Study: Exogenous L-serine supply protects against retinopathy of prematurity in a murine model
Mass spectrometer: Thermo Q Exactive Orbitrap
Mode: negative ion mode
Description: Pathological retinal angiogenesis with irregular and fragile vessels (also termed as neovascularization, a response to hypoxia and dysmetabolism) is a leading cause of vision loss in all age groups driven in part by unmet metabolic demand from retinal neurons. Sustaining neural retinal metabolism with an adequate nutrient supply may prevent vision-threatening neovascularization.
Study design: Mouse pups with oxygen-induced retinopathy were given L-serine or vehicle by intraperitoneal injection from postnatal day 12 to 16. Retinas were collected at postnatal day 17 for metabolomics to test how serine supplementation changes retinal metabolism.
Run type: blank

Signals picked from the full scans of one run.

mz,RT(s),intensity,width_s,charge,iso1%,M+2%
169.8325,526,6.3e5,11,-,-,-
208.9331,526,5.8e5,12,-,-,-
132.8663,526,5.4e5,12,-,-,-
167.8352,526,4.7e5,11,-,-,-
134.8636,526,4.2e5,11,-,-,-
171.8300,526,2.5e5,10,-,-,-
125.8986,526,2.0e5,18,-,-,-
250.9802,526,5.4e4,12,-,-,-
173.8276,526,4.8e4,12,-,-,-
123.9006,527,6.1e5,21,-,-,-
210.9302,527,2.2e5,12,-,-,-
136.8616,527,1.2e5,11,-,-,-
286.9107,527,1.1e5,15,-,-,-
127.8958,527,6.9e4,22,-,-,-
209.9327,527,5.1e4,12,1,14,32
288.9077,527,5.1e4,15,-,-,-
221.7991,527,4.9e4,19,-,-,-
223.7970,530,5.2e4,18,-,-,-
214.8314,531,8.5e4,46,-,-,-
126.9035,533,5.3e4,163,-,-,-
155.9454,536,5.1e4,14,-,-,-
155.9454,545,6.0e4,7,-,-,-
135.0284,552,6.7e4,26,-,-,-
191.0546,554,1.3e5,12,1,9,-
156.9428,567,3.5e4,54,-,-,-
136.0501,570,1.0e5,34,1,6,-
82.0398,570,9.4e4,22,-,-,-
177.0767,570,5.1e4,34,-,-,-
108.0189,570,4.9e4,22,-,-,-
107.0237,570,4.4e4,34,-,-,-
144.0552,570,4.3e4,34,-,-,-
138.0658,570,3.5e4,22,-,-,-
132.0552,572,2.8e5,34,-,-,-
121.0505,572,1.6e5,34,-,-,-
107.0429,572,1.2e5,33,-,-,-
133.0505,572,1.1e5,36,1,5,16
130.0396,572,1.0e5,34,1,7,10
118.0396,572,9.5e4,34,1,6,-
134.0345,572,8.1e4,34,-,-,-
175.0611,572,5.6e4,22,-,-,-
198.0770,572,4.1e4,37,-,-,-
189.0767,572,4.1e4,22,-,-,-
108.0383,572,3.6e4,34,-,-,-
131.0348,576,2.3e5,22,-,-,-
120.0553,576,1.1e5,34,1,5,-
157.0504,576,9.4e4,36,1,8,-
90.0085,576,8.7e4,22,-,-,-
171.0661,576,8.3e4,34,-,-,-
159.0661,576,8.0e4,22,1,8,-
105.0444,576,7.9e4,34,-,-,-
147.0661,576,5.6e4,36,-,-,-
172.0614,576,4.4e4,34,-,-,-
106.0396,577,2.8e6,34,-,-,-
107.0349,577,1.1e6,34,-,-,-
109.0393,577,3.4e5,34,-,-,-
145.0505,577,2.3e5,34,1,7,-
91.0288,577,1.9e5,34,1,4,-
163.0610,577,1.6e5,22,-,-,-
92.0241,577,1.3e5,22,-,-,-
148.0501,577,1.1e5,22,1,8,-
122.0345,577,9.7e4,17,-,-,-
186.0770,577,7.6e4,34,-,-,-
162.0657,577,4.7e4,34,-,-,-
149.0454,577,4.4e4,21,-,-,-
95.0238,577,4.4e4,22,-,-,-
190.0719,583,3.9e4,41,-,-,-
165.0177,584,4.2e6,10,1,8,1
121.0280,584,1.8e6,8,1,5,-
181.0127,584,3.4e4,10,-,-,-
122.0345,595,8.4e4,15,-,-,-
175.0612,599,3.5e4,8,-,-,-
156.9428,609,3.9e4,27,-,-,-
195.0496,611,1.2e5,163,-,-,-
122.0345,622,4.4e4,13,-,-,-
131.0348,628,6.5e4,11,-,-,-
145.0505,628,6.2e4,10,-,-,-
134.9716,642,4.7e4,119,-,-,-
147.0284,645,7.1e4,8,1,4,-
267.0710,646,4.0e4,10,-,-,-
166.0528,648,4.1e4,59,-,-,-
156.9427,650,4.1e4,75,-,-,-
196.9929,654,2.0e5,202,-,-,-
117.0179,654,6.4e4,8,-,-,-
134.9717,659,5.0e4,84,-,-,-
173.9560,660,1.7e5,202,-,-,-
76.9687,661,5.9e5,228,-,-,-
152.9848,661,3.8e4,7,-,-,-
292.8903,667,8.1e4,203,-,-,-
233.9229,667,3.7e4,312,1,14,-
154.9459,668,9.5e5,203,-,-,-
194.9384,668,1.2e5,204,-,-,-
203.8330,671,8.2e4,178,-,-,-
134.8633,671,3.6e4,11,-,-,-
146.0444,672,8.0e4,11,-,-,-
205.8311,672,7.2e4,176,-,-,-
232.9234,674,2.7e5,149,-,-,-
196.8654,674,1.7e5,287,-,-,-
107.9327,674,1.4e5,993,-,-,-
174.9533,676,1.0e5,202,-,-,-
155.9454,678,8.0e4,184,-,-,-
310.9008,678,5.3e4,149,-,-,-
124.0059,679,6.4e4,11,-,-,-
194.8672,681,1.9e5,159,-,-,-
132.0288,692,1.3e5,22,-,-,-
137.0392,692,4.5e4,21,-,-,-
107.0349,700,3.3e5,18,1,3,28
132.0553,700,7.0e4,32,-,-,-
131.0349,700,5.7e4,18,-,-,-
145.0505,700,5.7e4,22,-,-,-
133.0128,703,3.0e5,54,1,4,-
165.0179,703,4.2e4,71,-,-,-
156.9427,704,3.9e4,30,-,-,-
166.0529,707,3.6e4,50,-,-,-
166.9823,712,1.8e5,206,-,-,-
162.9586,715,3.5e4,198,-,-,-
172.9564,719,1.8e6,204,-,-,-
156.9427,725,4.2e4,15,-,-,-
145.0604,729,4.8e4,10,-,-,-
341.1078,729,3.7e4,11,1,16,-
138.9692,733,1.0e5,8,-,-,-
183.9985,733,5.0e4,105,-,-,-
297.1517,737,2.4e5,40,1,15,2
485.1326,737,4.6e4,21,1,19,-
499.1484,737,4.3e4,15,1,20,10
252.9230,741,3.2e5,29,-,-,-
235.9119,741,3.8e4,26,-,-,-
234.9124,743,3.8e5,29,-,-,-
312.8898,743,1.2e5,28,-,-,-
330.9003,743,6.7e4,29,1,15,13
118.9972,744,3.5e4,35,-,-,-
174.9454,746,9.7e5,28,-,-,-
96.9681,750,1.4e6,26,-,-,-
176.9345,750,1.9e5,18,-,-,-
216.9271,750,8.9e4,26,-,-,-
334.8783,750,7.3e4,20,-,-,-
296.8682,750,4.4e4,22,-,-,-
175.9450,750,3.8e4,28,-,-,-
276.8940,750,3.7e4,28,-,-,-
78.9577,751,1.1e6,26,-,-,-
254.9120,751,4.4e5,21,-,-,-
194.9451,751,2.7e5,21,-,-,-
236.9014,751,2.3e5,21,-,-,-
314.8788,751,1.9e5,21,-,-,-
314.9041,751,4.0e4,22,-,-,-
356.8603,751,3.7e4,24,-,-,-
374.8456,751,3.6e4,21,1,18,13
196.8934,753,5.1e4,24,-,-,-
106.0396,755,1.4e6,24,1,4,1
107.0348,755,5.4e5,18,1,3,28
83.0238,755,1.3e5,24,-,-,-
131.0348,755,1.2e5,14,-,-,-
132.0552,755,1.1e5,18,-,-,-
145.0504,755,1.1e5,14,1,5,-
91.0289,755,7.8e4,18,-,-,-
121.0505,755,7.7e4,14,-,-,-
122.0345,755,6.3e4,18,-,-,-
163.0610,755,6.0e4,18,-,-,-
148.0501,755,5.9e4,18,-,-,-
157.0504,755,5.0e4,18,-,-,-
130.0395,755,5.0e4,18,-,-,-
120.0552,755,4.9e4,18,-,-,-
92.0241,755,4.9e4,23,-,-,-
133.0505,755,4.6e4,14,-,-,-
118.0396,755,4.3e4,18,-,-,-
171.0661,755,4.2e4,18,-,-,-
136.0501,755,4.2e4,14,-,-,-
186.0770,755,3.8e4,23,-,-,-
159.0660,755,3.7e4,18,-,-,-
90.0085,755,3.7e4,15,-,-,-
147.0661,755,3.6e4,18,-,-,-
105.0444,755,3.5e4,23,-,-,-
134.0345,755,3.4e4,18,-,-,-
362.0495,757,4.0e4,14,1,12,-
165.0389,758,4.1e4,19,-,-,-
191.0182,758,3.7e4,35,-,-,-
194.9044,761,1.1e5,94,-,-,-
88.9867,761,9.1e4,16,-,-,-
348.9014,762,3.5e4,25,1,13,16
194.9355,764,1.1e5,21,-,-,-
216.9175,764,6.1e4,6,-,-,-
270.9241,764,5.8e4,8,-,-,-
96.9759,765,1.5e5,6,-,-,-
254.9024,765,1.1e5,20,-,-,-
96.9406,767,1.1e5,7,-,-,-
236.8917,767,4.2e4,19,-,-,-
97.9580,768,1.4e5,16,-,-,-
96.9585,769,2.6e7,16,-,-,-
194.9259,769,7.1e6,15,1,0,8
98.9544,769,1.2e6,16,-,-,-
98.9628,769,1.9e5,16,-,-,-
79.9560,769,1.4e5,16,-,-,-
236.8822,769,1.1e5,13,-,-,-
254.8929,769,9.4e4,13,-,-,-
176.9153,769,8.4e4,15,-,-,-
195.9253,769,8.1e4,15,-,-,-
218.9037,769,5.0e4,18,-,-,-
96.9413,773,2.4e5,16,-,-,-
175.9354,773,6.3e4,20,-,-,-
259.8381,773,4.8e4,15,-,-,-
194.8758,773,4.4e4,12,-,-,-
